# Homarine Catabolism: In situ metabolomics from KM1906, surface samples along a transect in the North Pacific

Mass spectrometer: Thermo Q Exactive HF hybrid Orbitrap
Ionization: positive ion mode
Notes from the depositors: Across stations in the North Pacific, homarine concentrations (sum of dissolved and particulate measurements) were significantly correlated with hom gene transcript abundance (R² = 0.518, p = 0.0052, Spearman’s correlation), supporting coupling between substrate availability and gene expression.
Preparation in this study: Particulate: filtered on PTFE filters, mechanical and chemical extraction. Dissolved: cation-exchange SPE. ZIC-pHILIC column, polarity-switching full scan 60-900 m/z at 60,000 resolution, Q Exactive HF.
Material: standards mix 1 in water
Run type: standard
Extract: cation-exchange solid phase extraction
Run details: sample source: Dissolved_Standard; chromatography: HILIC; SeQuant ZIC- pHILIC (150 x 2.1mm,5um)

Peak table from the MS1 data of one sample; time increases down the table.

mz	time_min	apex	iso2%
150.019	11.20	7.2e4	-
240.143	11.20	5.3e4	-
162.076	11.20	4.6e4	-
212.165	11.20	4.5e4	-
159.030	11.20	4.5e4	-
98.061	11.20	3.0e4	-
169.026	11.22	7.5e4	-
313.993	11.22	5.3e4	-
360.181	11.22	4.5e4	-
93.071	11.22	3.4e4	-
211.993	11.23	5.8e4	-
208.128	11.23	3.2e4	-
60.058	11.25	1.2e5	-
90.034	11.25	4.9e4	-
419.316	11.25	4.2e4	-
132.102	11.25	4.0e4	-
274.274	11.26	7.1e4	-
303.005	11.26	3.7e4	-
91.051	11.26	3.1e4	-
127.112	11.26	3.0e4	-
84.081	11.26	3.0e4	-
188.128	11.26	2.5e4	-
185.056	11.28	1.0e5	-
205.985	11.28	9.9e4	-
265.178	11.28	5.8e4	-
315.992	11.28	4.2e4	-
101.060	11.28	4.1e4	-
340.349	11.28	3.5e4	-
136.076	11.28	2.5e4	-
95.033	11.29	5.4e4	-
218.104	11.29	3.5e4	-
195.138	11.31	3.3e4	-
66.035	11.31	3.2e4	-
164.092	11.31	3.1e4	-
139.123	11.31	3.0e4	-
199.058	11.31	2.9e4	-
261.120	11.32	5.1e4	-
60.067	11.32	3.8e4	-
145.097	11.32	3.5e4	-
151.112	11.32	3.0e4	-
